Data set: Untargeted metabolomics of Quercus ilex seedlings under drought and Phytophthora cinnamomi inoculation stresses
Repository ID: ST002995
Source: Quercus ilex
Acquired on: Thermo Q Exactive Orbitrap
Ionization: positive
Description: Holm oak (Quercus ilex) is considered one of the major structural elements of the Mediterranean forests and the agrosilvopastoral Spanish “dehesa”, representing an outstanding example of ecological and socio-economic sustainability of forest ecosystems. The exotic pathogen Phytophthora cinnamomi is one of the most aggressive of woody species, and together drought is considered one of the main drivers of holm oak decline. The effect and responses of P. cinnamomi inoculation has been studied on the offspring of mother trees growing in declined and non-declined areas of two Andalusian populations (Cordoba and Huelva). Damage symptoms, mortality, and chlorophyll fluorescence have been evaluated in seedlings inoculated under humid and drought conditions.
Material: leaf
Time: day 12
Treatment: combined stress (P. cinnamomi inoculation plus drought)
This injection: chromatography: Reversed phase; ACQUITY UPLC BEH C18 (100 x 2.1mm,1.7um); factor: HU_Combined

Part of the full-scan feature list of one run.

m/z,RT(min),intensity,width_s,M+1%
327.2886,7.17,1.5e6,4,25
363.3097,7.18,6.5e6,3,23
309.2782,7.18,1.5e6,3,21
847.5000,7.18,1.5e6,3,-
267.1562,7.19,1.9e6,3,19
221.1895,7.19,2.0e6,4,-
355.1532,7.20,3.0e6,3,23
464.2479,7.20,1.8e6,3,22
447.2216,7.20,1.7e6,4,21
469.2035,7.20,8.6e6,3,25
441.2451,7.20,4.8e6,3,21
267.0984,7.21,3.3e6,3,25
271.5985,7.21,2.1e6,3,25
175.1477,7.22,2.9e6,3,17
193.1584,7.22,2.4e6,3,15
529.2610,7.22,2.1e6,4,29
211.1688,7.22,1.7e6,3,-
260.0906,7.22,1.6e6,3,26
513.2298,7.23,2.9e6,4,26
545.3284,7.23,2.1e6,4,29
429.2088,7.23,4.0e6,3,19
547.1687,7.23,3.5e6,9,24
401.2866,7.23,1.9e6,5,21
463.2164,7.24,3.3e6,3,27
317.1953,7.24,3.1e6,3,20
547.3442,7.24,2.5e6,7,32
133.0490,7.24,2.2e6,3,-
475.2004,7.24,2.1e6,3,48
331.1745,7.24,1.9e6,3,21
533.1893,7.24,1.9e6,4,-
933.4284,7.24,1.7e6,3,53
265.1041,7.24,2.1e6,3,-
165.1271,7.24,2.0e6,4,-
449.2375,7.24,1.6e6,3,24
223.1299,7.25,6.9e6,3,12
244.0957,7.25,1.4e6,5,-
193.1194,7.25,4.3e6,3,11
243.1350,7.25,1.4e6,3,-
466.2639,7.26,1.4e7,4,22
221.1532,7.26,5.4e6,3,13
